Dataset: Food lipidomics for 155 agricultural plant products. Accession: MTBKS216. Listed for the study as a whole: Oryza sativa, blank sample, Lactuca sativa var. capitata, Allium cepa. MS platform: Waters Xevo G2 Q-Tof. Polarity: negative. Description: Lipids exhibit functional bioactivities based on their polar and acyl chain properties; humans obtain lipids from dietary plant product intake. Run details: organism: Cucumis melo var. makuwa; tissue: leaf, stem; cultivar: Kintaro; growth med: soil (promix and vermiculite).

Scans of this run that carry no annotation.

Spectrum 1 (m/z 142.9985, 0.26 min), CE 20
117.033 / 1000

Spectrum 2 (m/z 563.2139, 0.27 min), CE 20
161.023 / 1000
563.207 / 805
206.064 / 323
162.028 / 205
179.037 / 157
179.205 / 154
221.036 / 79
553.417 / 67
282.077 / 52
533.201 / 49
135.042 / 47
134.041 / 45
159.025 / 44
153.091 / 40
548.310 / 39
163.040 / 37
281.056 / 37
124.048 / 32
178.030 / 31
135.052 / 28
323.078 / 25
113.021 / 23

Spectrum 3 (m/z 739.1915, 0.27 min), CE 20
293.048 / 1000
413.093 / 618
739.199 / 530
593.149 / 390
205.055 / 231
414.085 / 228
265.081 / 192
163.040 / 175
294.046 / 140
311.066 / 135
341.060 / 131
323.056 / 105
281.042 / 90
161.063 / 88
594.149 / 87
620.144 / 55
133.066 / 53
235.061 / 45
354.049 / 42
206.049 / 42
145.028 / 41
335.062 / 36

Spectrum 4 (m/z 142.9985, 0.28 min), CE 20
124.985 / 1000

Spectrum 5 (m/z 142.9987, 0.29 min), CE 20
116.056 / 1000

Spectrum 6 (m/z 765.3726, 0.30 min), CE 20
701.365 / 1000
703.371 / 689
719.391 / 555
661.354 / 445
119.033 / 438
721.382 / 351
702.407 / 322
659.376 / 304
385.204 / 251
662.357 / 237
191.114 / 233
161.053 / 226
573.290 / 226
720.079 / 208
573.258 / 205
427.247 / 194
113.029 / 187
659.332 / 184
704.371 / 173
547.277 / 166
625.329 / 159
169.093 / 156

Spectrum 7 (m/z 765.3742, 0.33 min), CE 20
703.377 / 1000
701.347 / 662
661.357 / 510
719.362 / 468
720.366 / 433
659.333 / 429
702.356 / 426
660.351 / 303
161.044 / 299
659.378 / 239
721.360 / 202
497.290 / 201
481.288 / 155
569.327 / 155
507.258 / 147
662.333 / 147
677.365 / 145
412.216 / 143
297.039 / 118
179.054 / 116
191.103 / 99
575.285 / 86

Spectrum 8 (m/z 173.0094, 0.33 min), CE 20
147.971 / 1000

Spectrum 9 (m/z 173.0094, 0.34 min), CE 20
132.038 / 1000

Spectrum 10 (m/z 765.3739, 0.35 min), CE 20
703.376 / 1000
765.370 / 648
701.369 / 607
719.367 / 470
702.348 / 347
661.387 / 330
507.287 / 287
701.432 / 265
720.376 / 224
161.049 / 214
505.249 / 187
659.342 / 155
722.393 / 137
165.101 / 134
643.345 / 126
704.377 / 110
575.303 / 103
685.171 / 103
323.345 / 94
721.372 / 94
609.289 / 84
617.338 / 84

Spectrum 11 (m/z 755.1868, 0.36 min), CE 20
593.156 / 1000
755.192 / 618
293.040 / 479
413.094 / 350
310.038 / 264
635.128 / 202
282.074 / 180
311.057 / 168
634.112 / 164
293.069 / 163
179.030 / 143
281.057 / 105
323.070 / 98
414.085 / 93
429.087 / 93
594.165 / 88
473.112 / 78
430.106 / 75
353.048 / 72
309.044 / 67
409.015 / 63
294.051 / 61

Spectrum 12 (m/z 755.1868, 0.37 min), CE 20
593.151 / 1000
755.195 / 871
293.046 / 603
413.097 / 525
594.161 / 406
357.174 / 379
101.026 / 341
179.038 / 318
429.074 / 290
309.038 / 284
635.135 / 211
413.071 / 197
281.057 / 186
179.024 / 168
203.030 / 153
414.076 / 153
473.123 / 149
323.054 / 136
489.078 / 123
474.121 / 115
294.042 / 111
293.018 / 107

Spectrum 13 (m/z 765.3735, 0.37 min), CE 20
701.367 / 1000
703.370 / 450
720.373 / 442
719.378 / 437
765.373 / 361
661.386 / 236
583.338 / 174
721.366 / 151
601.335 / 148
660.366 / 131
411.231 / 90
641.367 / 90
507.259 / 89
702.384 / 86
571.760 / 74
487.223 / 71
677.351 / 71
704.365 / 66
497.303 / 63
507.311 / 63
557.263 / 61
599.339 / 59

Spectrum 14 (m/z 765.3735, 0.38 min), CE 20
701.347 / 1000
719.371 / 626
703.372 / 433
721.401 / 304
661.371 / 290
499.311 / 185
179.060 / 175
702.330 / 159
619.343 / 140
601.345 / 130
412.226 / 128
573.275 / 128
641.346 / 124
465.260 / 111
659.348 / 109
164.120 / 107
557.306 / 105
385.204 / 101
413.222 / 95
657.351 / 91
505.228 / 89
620.357 / 86

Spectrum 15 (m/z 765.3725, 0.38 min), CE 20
719.358 / 1000
703.369 / 808
721.376 / 611
701.345 / 496
659.352 / 441
101.027 / 384
367.192 / 331
523.457 / 271
720.370 / 249
684.348 / 213
337.179 / 211
129.017 / 206
660.352 / 197
113.020 / 158
643.340 / 158
507.288 / 151
702.338 / 151
505.300 / 146
642.307 / 146
701.407 / 122
661.316 / 117
508.338 / 115

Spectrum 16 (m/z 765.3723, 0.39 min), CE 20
701.369 / 1000
765.370 / 575
688.957 / 408
101.024 / 312
661.346 / 308
703.362 / 299
719.358 / 258
659.317 / 232
703.427 / 210
643.337 / 208
661.382 / 195
720.373 / 187
663.416 / 178
167.103 / 163
641.328 / 158
619.357 / 147
569.330 / 135
702.337 / 135
721.399 / 133
161.049 / 132
344.211 / 132
505.248 / 121

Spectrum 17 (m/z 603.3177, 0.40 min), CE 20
411.228 / 1000
497.282 / 559
497.310 / 424
136.091 / 356
412.214 / 305

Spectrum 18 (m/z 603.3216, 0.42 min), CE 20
220.711 / 1000

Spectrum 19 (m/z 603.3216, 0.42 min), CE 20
380.623 / 1000
545.968 / 305
282.461 / 183

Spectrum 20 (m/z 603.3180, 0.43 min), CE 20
497.277 / 1000
560.352 / 219
559.306 / 172
211.005 / 141
304.960 / 130
551.392 / 94

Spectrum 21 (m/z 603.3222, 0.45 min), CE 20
144.104 / 1000
197.966 / 731
301.149 / 731
404.741 / 731
497.288 / 731

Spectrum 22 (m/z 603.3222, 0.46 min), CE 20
382.694 / 1000

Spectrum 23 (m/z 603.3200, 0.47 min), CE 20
357.220 / 1000
405.753 / 818
251.165 / 727
573.032 / 667
166.881 / 606
478.935 / 606
412.221 / 576

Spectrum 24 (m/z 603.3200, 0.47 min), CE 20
440.789 / 1000
560.782 / 965
492.187 / 931
301.164 / 828

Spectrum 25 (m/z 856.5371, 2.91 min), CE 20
347.259 / 1000
823.531 / 943
822.531 / 864
277.219 / 642
365.276 / 149
824.548 / 135
367.361 / 121
348.266 / 100
197.811 / 72
825.523 / 67
575.356 / 59
449.933 / 57
278.211 / 52
280.146 / 51
348.235 / 44
798.517 / 37
152.989 / 36
768.494 / 35
830.102 / 30
348.289 / 28
349.280 / 28
439.241 / 28

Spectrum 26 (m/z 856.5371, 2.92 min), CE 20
822.528 / 1000
347.260 / 649
277.216 / 405
823.539 / 320
365.264 / 184
347.363 / 149
348.254 / 148
278.216 / 143
366.257 / 125
348.282 / 120
856.532 / 86
365.289 / 82
267.270 / 64
140.012 / 55
303.259 / 48
349.261 / 48
474.265 / 45
287.697 / 41
824.549 / 38
267.191 / 34
490.203 / 31
544.294 / 29

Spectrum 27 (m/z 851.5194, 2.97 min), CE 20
291.195 / 1000
277.221 / 511
803.480 / 275
236.087 / 271
278.211 / 211
772.500 / 211
805.519 / 176
847.605 / 172
527.287 / 131
257.226 / 128
199.142 / 125
238.926 / 121
273.193 / 105
251.165 / 86
265.149 / 83
275.918 / 80
292.211 / 77
161.800 / 70
410.727 / 67
233.218 / 57
572.982 / 57

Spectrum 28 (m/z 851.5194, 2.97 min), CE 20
277.220 / 1000
291.208 / 462
291.191 / 441
348.273 / 441
279.238 / 393
105.906 / 241
832.521 / 179
251.166 / 159
401.195 / 145
383.785 / 138
254.830 / 131

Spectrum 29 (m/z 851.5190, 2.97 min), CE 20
277.218 / 1000
291.197 / 451
761.244 / 353
787.489 / 153
292.201 / 137
527.285 / 116
275.202 / 112
279.209 / 86
734.961 / 86
127.926 / 77
273.189 / 63
285.128 / 63
176.127 / 60
804.475 / 56
247.204 / 53
634.386 / 51
255.098 / 46
235.087 / 44
253.105 / 44
235.074 / 42
253.088 / 42
669.701 / 42

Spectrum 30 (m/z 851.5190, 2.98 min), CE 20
277.215 / 1000
291.210 / 704
347.285 / 556
348.279 / 531
722.448 / 506
319.206 / 444
127.838 / 333
715.445 / 271
776.463 / 271
593.146 / 247
195.811 / 222
272.196 / 222
293.193 / 222

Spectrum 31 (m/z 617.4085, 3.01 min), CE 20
612.302 / 1000
138.086 / 418
607.376 / 382
285.922 / 327
574.219 / 327
590.537 / 327

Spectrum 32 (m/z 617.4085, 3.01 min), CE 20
131.100 / 1000

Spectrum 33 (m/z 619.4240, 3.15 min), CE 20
239.118 / 1000

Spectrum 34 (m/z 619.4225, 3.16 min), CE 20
117.181 / 1000

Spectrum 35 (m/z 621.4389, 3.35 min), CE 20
621.447 / 1000
615.398 / 354
611.399 / 342
464.760 / 304
270.800 / 291
327.931 / 266

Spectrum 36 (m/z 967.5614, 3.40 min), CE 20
921.547 / 1000
263.205 / 807
277.222 / 768
643.343 / 682
397.131 / 399
658.356 / 202
125.018 / 194
379.126 / 182
277.090 / 155
347.960 / 143
379.150 / 143
185.902 / 128
101.021 / 116
645.338 / 116
646.301 / 116
661.309 / 112
195.928 / 109
337.117 / 105
657.384 / 105
301.099 / 101
657.227 / 97
662.312 / 97

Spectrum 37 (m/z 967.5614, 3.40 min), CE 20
397.130 / 1000
379.132 / 480
277.211 / 397
263.200 / 307
277.227 / 304
482.291 / 225
263.217 / 212
661.344 / 174
380.138 / 157
645.329 / 144
921.598 / 136
644.361 / 127
675.372 / 123
235.084 / 106
289.095 / 106
525.125 / 106
305.095 / 98
496.319 / 89
922.568 / 89
139.037 / 85
481.288 / 85
599.103 / 85

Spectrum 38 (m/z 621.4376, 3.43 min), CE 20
129.176 / 1000

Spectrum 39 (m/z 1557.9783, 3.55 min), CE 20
815.500 / 1000
816.506 / 332
817.506 / 20

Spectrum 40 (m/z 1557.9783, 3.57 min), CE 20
815.504 / 1000
816.501 / 451
817.495 / 40

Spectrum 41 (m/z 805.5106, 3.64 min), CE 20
277.218 / 1000
263.200 / 490
278.221 / 170
278.294 / 150
277.167 / 124
253.102 / 121
263.225 / 88
734.354 / 47
793.232 / 44
254.216 / 43
517.672 / 39
264.217 / 38
324.940 / 36
499.282 / 35
157.053 / 33
743.451 / 30
264.194 / 28
279.230 / 28

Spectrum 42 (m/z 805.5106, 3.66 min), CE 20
263.200 / 1000
277.219 / 594
277.197 / 275
759.491 / 199
241.012 / 181
264.182 / 178
253.088 / 165
264.220 / 159
254.105 / 92
527.151 / 86
500.277 / 79
278.222 / 52
309.182 / 52

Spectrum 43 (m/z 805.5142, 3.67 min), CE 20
263.200 / 1000
277.219 / 896
253.095 / 793
196.040 / 352
391.234 / 319
278.219 / 291
264.201 / 225
253.214 / 211
497.191 / 183
361.158 / 174
790.352 / 131
485.518 / 127
277.244 / 103
499.296 / 103
572.119 / 99
347.270 / 84
458.939 / 84
789.400 / 84

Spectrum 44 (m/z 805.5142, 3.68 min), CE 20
263.210 / 1000
277.213 / 786
277.231 / 388
253.100 / 373
377.141 / 269
538.475 / 269
178.848 / 231
378.138 / 216
193.914 / 187
553.278 / 187
279.226 / 179
277.193 / 157
164.902 / 149
513.317 / 149
115.048 / 134

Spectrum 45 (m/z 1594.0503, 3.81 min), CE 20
819.525 / 1000
277.215 / 403
820.530 / 350
513.301 / 161
773.516 / 118
278.229 / 55
1541.977 / 54
1548.029 / 43
774.539 / 24
1259.802 / 23
1305.905 / 21
1484.532 / 21
1317.321 / 20

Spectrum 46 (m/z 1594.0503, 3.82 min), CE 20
819.519 / 1000
277.218 / 619
820.529 / 442
773.524 / 222
822.467 / 144
1587.181 / 88
775.488 / 85
235.080 / 68
277.170 / 60
489.974 / 37
514.292 / 36
845.534 / 36
513.315 / 33
820.442 / 31
774.505 / 30
277.582 / 28
819.771 / 28
278.230 / 27
817.498 / 27

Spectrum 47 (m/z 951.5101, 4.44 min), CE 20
951.513 / 1000
555.191 / 402
540.165 / 199
556.192 / 184
554.183 / 123
626.203 / 93
627.211 / 82
557.188 / 80
905.501 / 76
906.504 / 72
628.212 / 60
541.171 / 50
553.173 / 42
542.172 / 39
551.200 / 25
497.178 / 24
629.213 / 23
907.517 / 20
908.511 / 18
550.185 / 14
568.215 / 14
496.175 / 12

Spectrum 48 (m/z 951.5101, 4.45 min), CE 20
951.510 / 1000
555.187 / 412
556.189 / 202
540.167 / 173
554.180 / 126
626.203 / 90
905.506 / 90
627.204 / 89
541.168 / 89
557.193 / 70
906.507 / 69
628.208 / 63
907.510 / 48
553.180 / 34
542.163 / 33
551.194 / 22
497.181 / 15
552.193 / 14
550.180 / 12
595.181 / 11
908.539 / 10
569.204 / 10

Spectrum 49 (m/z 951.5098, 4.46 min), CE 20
951.509 / 1000
555.188 / 398
556.189 / 182
540.165 / 157
554.179 / 130
905.503 / 96
627.205 / 91
541.169 / 84
626.202 / 83
906.510 / 70
557.191 / 69
628.211 / 57
907.509 / 44
542.162 / 31
553.174 / 29
551.192 / 18
629.214 / 18
550.186 / 16
596.185 / 14
497.177 / 14
552.195 / 12
482.161 / 12

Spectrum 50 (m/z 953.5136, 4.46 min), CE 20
953.513 / 1000
951.508 / 540
555.186 / 419
556.188 / 391
557.189 / 220
540.165 / 172
541.167 / 170
554.179 / 139
627.207 / 134
906.510 / 123
628.209 / 115
907.513 / 100
542.166 / 100
626.201 / 65
905.500 / 62
558.194 / 61
908.512 / 51
629.209 / 45
553.182 / 44
909.521 / 33
552.198 / 25
543.159 / 25

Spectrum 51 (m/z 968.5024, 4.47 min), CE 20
968.510 / 1000
966.532 / 199
541.157 / 157
556.190 / 131
555.193 / 60
907.508 / 43
543.172 / 39
571.185 / 36
497.198 / 34
628.199 / 30
557.206 / 30
627.197 / 28
906.505 / 28
554.182 / 28
906.457 / 27
595.150 / 26
555.164 / 26
727.266 / 26
630.202 / 25
498.175 / 25
508.605 / 25
614.239 / 24

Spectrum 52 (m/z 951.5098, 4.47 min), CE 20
951.510 / 1000
555.189 / 363
556.191 / 184
540.165 / 167
554.180 / 136
905.505 / 88
627.206 / 83
626.203 / 82
906.510 / 72
541.168 / 71
557.188 / 57
628.212 / 57
907.511 / 48
553.177 / 33
542.163 / 33
551.195 / 20
629.220 / 17
497.184 / 15
908.519 / 15
550.187 / 14
569.202 / 11
596.186 / 11

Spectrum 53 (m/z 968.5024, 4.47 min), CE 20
966.515 / 1000
557.180 / 768
556.180 / 691
540.182 / 398
541.162 / 320
542.165 / 276
627.222 / 237
499.183 / 232
555.196 / 197
628.240 / 182
908.520 / 143
614.227 / 122
832.478 / 112
484.177 / 110
554.182 / 110
965.586 / 108
523.728 / 104
556.227 / 104
603.140 / 98
626.186 / 98
495.159 / 95
541.203 / 95

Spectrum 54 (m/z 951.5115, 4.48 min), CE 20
951.511 / 1000
555.188 / 402
556.189 / 191
540.165 / 176
554.182 / 134
905.505 / 110
627.209 / 95
626.202 / 85
541.169 / 81
906.503 / 81
557.190 / 71
628.210 / 53
907.513 / 50
553.175 / 39
542.169 / 33
497.184 / 19
551.192 / 19
629.211 / 19
550.188 / 17
908.525 / 15
568.199 / 12
552.192 / 11

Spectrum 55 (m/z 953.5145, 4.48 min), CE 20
953.512 / 1000
951.511 / 561
555.187 / 439
556.189 / 410
557.189 / 223
540.165 / 186
541.168 / 167
554.181 / 137
627.206 / 130
906.507 / 125
628.209 / 109
907.506 / 105
542.167 / 101
626.199 / 70
629.212 / 58
905.502 / 58
908.514 / 53
558.193 / 47
553.175 / 39
909.516 / 27
551.187 / 26
543.170 / 24

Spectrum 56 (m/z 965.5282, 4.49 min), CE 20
965.522 / 1000
555.193 / 313
540.169 / 201
556.190 / 124
554.186 / 99
626.203 / 79
905.496 / 71
541.169 / 64
497.176 / 53
627.213 / 52
557.186 / 38
554.147 / 36
906.491 / 33
542.169 / 29
568.190 / 25
628.205 / 23
553.177 / 20
483.158 / 19
498.195 / 18
629.216 / 18
628.239 / 17
482.148 / 16

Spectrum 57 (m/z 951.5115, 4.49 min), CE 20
951.510 / 1000
555.189 / 367
556.191 / 166
540.166 / 162
554.180 / 131
627.207 / 94
905.504 / 89
626.199 / 84
541.169 / 77
906.507 / 72
557.189 / 62
628.211 / 52
907.513 / 42
553.176 / 33
542.167 / 32
629.211 / 19
551.195 / 19
497.182 / 15
552.197 / 13
908.519 / 12
482.160 / 12
596.193 / 12

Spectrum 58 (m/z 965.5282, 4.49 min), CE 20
965.522 / 1000
555.188 / 345
540.165 / 199
556.195 / 164
554.185 / 128
541.168 / 66
627.206 / 61
626.188 / 54
906.511 / 41
550.196 / 35
551.187 / 32
557.181 / 29
905.507 / 27
540.289 / 21
540.635 / 20
497.177 / 18
555.327 / 18
557.210 / 17
542.190 / 17
628.220 / 17
907.489 / 16
553.174 / 16

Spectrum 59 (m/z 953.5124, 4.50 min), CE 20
953.514 / 1000
951.511 / 518
555.188 / 430
556.190 / 384
557.190 / 236
541.169 / 186
540.167 / 156
554.181 / 136
627.207 / 131
906.509 / 115
628.208 / 110
542.169 / 110
907.508 / 94
626.204 / 73
629.213 / 65
558.193 / 63
908.519 / 46
905.506 / 43
553.178 / 39
551.197 / 30
543.166 / 29
497.179 / 24

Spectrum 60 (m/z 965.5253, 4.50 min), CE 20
965.531 / 1000
555.194 / 309
540.165 / 224
556.197 / 200
554.181 / 162
626.211 / 109
905.496 / 78
557.194 / 69
907.525 / 59
541.174 / 53
497.182 / 48
627.214 / 43
628.206 / 39
906.510 / 34
559.180 / 33
601.143 / 26
556.434 / 24
482.164 / 24
568.221 / 21
555.382 / 20
511.174 / 17
553.188 / 15
